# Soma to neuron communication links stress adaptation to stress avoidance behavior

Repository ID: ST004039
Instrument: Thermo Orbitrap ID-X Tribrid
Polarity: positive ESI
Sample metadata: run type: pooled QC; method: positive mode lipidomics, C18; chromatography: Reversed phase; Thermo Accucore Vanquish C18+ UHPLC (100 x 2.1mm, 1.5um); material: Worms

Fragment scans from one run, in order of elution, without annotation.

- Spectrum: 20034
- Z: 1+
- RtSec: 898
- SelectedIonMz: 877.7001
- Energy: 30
mz, Rel. Int. [%]
294.7029, 100
313.8120, 88
347.7210, 91
591.1901, 81

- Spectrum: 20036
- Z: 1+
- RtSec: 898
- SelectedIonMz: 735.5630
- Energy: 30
mz, Rel. Int. [%]
95.0860, 20
168.8713, 12
592.5401, 20
593.5447, 48
594.5453, 100

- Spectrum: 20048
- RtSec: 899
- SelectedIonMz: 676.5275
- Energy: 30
mz, Rel. Int. [%]
285.2418, 100
392.2912, 18
495.2619, 13
535.5273, 10
617.5106, 67

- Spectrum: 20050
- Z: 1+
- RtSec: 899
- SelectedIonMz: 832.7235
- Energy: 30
mz, Rel. Int. [%]
184.0735, 100
237.9031, 42

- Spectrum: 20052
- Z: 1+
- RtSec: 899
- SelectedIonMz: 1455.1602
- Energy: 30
mz, Rel. Int. [%]
339.2899, 100
946.7842, 59

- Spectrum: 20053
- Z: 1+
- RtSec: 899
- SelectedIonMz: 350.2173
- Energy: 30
mz, Rel. Int. [%]
52.3833, 91
55.7720, 73
97.2092, 90
125.0703, 84
195.6749, 100
259.2706, 79

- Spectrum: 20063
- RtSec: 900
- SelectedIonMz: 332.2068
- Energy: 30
mz, Rel. Int. [%]
54.3557, 71
86.5955, 54
88.1117, 100
100.3366, 59
114.5181, 65
301.0943, 58

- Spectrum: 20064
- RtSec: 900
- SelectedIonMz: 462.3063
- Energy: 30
mz, Rel. Int. [%]
88.1121, 100
91.0953, 36
99.0437, 43
102.1278, 52
132.1491, 42
270.3335, 39

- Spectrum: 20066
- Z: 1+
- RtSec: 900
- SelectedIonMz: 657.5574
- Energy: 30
mz, Rel. Int. [%]
89.0597, 100
92.1162, 27
133.0860, 88
494.2085, 31

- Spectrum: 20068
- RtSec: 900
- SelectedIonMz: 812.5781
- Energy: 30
mz, Rel. Int. [%]
86.0963, 3
120.9663, 4
184.0732, 100
222.0137, 24

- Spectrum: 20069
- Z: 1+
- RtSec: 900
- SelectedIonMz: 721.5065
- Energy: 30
mz, Rel. Int. [%]
108.9838, 90
128.0914, 79
147.1529, 82
654.9949, 100

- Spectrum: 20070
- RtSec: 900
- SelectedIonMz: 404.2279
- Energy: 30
mz, Rel. Int. [%]
88.1122, 100
99.0446, 49
116.0302, 38
383.9942, 50

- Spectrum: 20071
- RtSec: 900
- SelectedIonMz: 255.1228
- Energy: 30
mz, Rel. Int. [%]
76.5448, 87
97.0652, 100
146.8574, 90
151.8814, 87
194.2838, 92

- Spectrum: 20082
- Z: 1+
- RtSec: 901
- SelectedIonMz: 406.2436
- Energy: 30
mz, Rel. Int. [%]
61.7260, 52
63.2989, 54
73.6458, 49
88.1118, 100
172.8772, 49
337.2619, 47

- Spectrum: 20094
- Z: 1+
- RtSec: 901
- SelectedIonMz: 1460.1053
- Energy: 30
mz, Rel. Int. [%]
184.0746, 36
215.9090, 17
219.8872, 16
319.3950, 16
339.2905, 62
390.2710, 16
470.5633, 20
591.5310, 99
592.5356, 100
1258.8600, 19

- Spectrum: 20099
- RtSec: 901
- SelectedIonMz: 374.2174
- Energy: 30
mz, Rel. Int. [%]
59.0603, 46
88.1121, 100
202.8050, 37
319.2180, 44
324.8969, 33

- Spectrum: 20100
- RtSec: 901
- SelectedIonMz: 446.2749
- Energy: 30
mz, Rel. Int. [%]
56.8956, 26
88.1119, 100
96.1085, 27
245.8761, 28

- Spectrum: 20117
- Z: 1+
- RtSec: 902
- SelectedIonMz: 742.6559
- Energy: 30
mz, Rel. Int. [%]
88.1120, 100
141.0664, 30
147.0887, 23
184.0734, 76
364.2917, 30
417.4408, 24
585.5322, 26
601.5502, 31

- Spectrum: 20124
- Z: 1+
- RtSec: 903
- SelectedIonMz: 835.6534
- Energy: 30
mz, Rel. Int. [%]
102.0551, 41
146.9822, 100
184.0744, 37
481.1537, 21
591.5715, 51
619.5643, 32
631.5697, 41
653.5517, 71
777.5314, 32

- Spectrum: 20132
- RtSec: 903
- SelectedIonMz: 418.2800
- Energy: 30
mz, Rel. Int. [%]
66.3127, 40
67.1256, 40
88.1122, 100
166.3705, 36
228.2521, 37

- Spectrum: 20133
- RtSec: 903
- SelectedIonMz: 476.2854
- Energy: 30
mz, Rel. Int. [%]
56.0788, 72
59.0604, 100
60.9026, 86
67.0783, 85
72.9603, 78
88.1119, 95
202.0209, 93
303.6813, 89
360.7934, 86
460.3693, 79

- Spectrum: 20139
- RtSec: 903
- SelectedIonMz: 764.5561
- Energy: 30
mz, Rel. Int. [%]
102.1274, 48
146.8577, 4
184.0528, 6
184.0732, 100
185.0763, 30
186.0792, 8
316.0010, 4
359.2588, 6
405.1270, 4
662.0679, 5

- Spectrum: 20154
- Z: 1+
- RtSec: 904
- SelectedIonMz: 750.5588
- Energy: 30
mz, Rel. Int. [%]
88.1119, 100
120.9660, 9
164.0081, 9
197.7767, 4
278.0145, 4
358.0399, 4
420.2075, 4
666.4042, 4
707.5007, 6

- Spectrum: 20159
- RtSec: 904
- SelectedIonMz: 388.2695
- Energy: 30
mz, Rel. Int. [%]
55.1725, 19
57.6474, 18
61.0944, 21
88.1122, 100
129.8403, 18
242.1067, 19

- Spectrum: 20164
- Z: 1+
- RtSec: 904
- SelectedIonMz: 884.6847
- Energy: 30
mz, Rel. Int. [%]
184.0731, 100
826.6362, 5

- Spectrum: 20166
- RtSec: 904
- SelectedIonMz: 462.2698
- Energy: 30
mz, Rel. Int. [%]
61.2339, 50
88.1121, 100
98.3996, 56
102.1274, 76
120.1944, 52
185.5807, 66
213.6898, 52
388.0189, 55

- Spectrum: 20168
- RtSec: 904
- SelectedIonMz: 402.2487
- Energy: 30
mz, Rel. Int. [%]
66.3818, 52
69.1153, 46
70.4271, 51
72.2178, 48
88.1119, 100
102.1276, 76
118.4482, 48
125.5631, 54
302.0514, 61

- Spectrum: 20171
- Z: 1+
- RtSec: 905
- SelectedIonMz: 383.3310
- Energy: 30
mz, Rel. Int. [%]
55.0232, 19
63.4383, 16
192.5165, 19
383.3283, 100

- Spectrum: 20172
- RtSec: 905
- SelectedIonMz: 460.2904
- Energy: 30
mz, Rel. Int. [%]
88.1120, 28
119.0857, 48
159.0653, 100
383.3166, 61

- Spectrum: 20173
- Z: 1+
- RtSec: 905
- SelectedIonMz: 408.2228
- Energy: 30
mz, Rel. Int. [%]
61.0055, 67
62.6696, 65
62.7132, 64
81.5670, 100
91.3549, 76
97.0645, 84
100.0235, 72

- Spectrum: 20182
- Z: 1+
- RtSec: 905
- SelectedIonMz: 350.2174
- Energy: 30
mz, Rel. Int. [%]
52.1881, 87
100.4291, 100
128.8183, 88
241.1212, 96
268.1942, 89

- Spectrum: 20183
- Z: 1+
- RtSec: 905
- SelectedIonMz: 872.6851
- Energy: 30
mz, Rel. Int. [%]
109.0113, 3
184.0731, 100
617.5520, 20
633.0505, 3
814.6240, 8

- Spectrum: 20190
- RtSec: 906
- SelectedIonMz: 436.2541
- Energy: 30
mz, Rel. Int. [%]
121.0671, 10
123.8579, 10
149.0231, 100
167.0331, 20

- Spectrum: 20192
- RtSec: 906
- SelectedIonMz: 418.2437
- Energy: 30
mz, Rel. Int. [%]
68.9279, 34
88.1118, 100
115.0081, 33
330.8241, 34

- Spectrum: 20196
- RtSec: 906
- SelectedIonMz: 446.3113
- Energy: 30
mz, Rel. Int. [%]
88.1119, 100
102.1281, 33
260.0647, 25
433.1029, 30

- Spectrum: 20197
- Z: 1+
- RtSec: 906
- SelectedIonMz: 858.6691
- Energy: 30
mz, Rel. Int. [%]
141.0249, 8
178.1107, 8
184.0730, 100
306.8957, 7
347.7298, 7

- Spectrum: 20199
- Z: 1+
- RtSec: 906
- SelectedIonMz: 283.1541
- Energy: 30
mz, Rel. Int. [%]
90.6865, 99
139.2515, 91
185.5784, 100
234.1065, 97

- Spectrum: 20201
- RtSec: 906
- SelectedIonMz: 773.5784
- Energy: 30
mz, Rel. Int. [%]
177.0992, 5
184.0731, 100
185.0763, 7
496.5417, 4
546.2802, 4
631.5602, 11
632.5588, 15
662.7410, 5

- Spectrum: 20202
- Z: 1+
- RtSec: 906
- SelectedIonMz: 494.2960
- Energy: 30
mz, Rel. Int. [%]
66.8677, 91
166.8475, 100

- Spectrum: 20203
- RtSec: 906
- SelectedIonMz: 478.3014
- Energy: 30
mz, Rel. Int. [%]
56.7599, 8
82.2518, 9
88.1118, 100
115.0751, 10
128.2811, 10
146.5865, 9
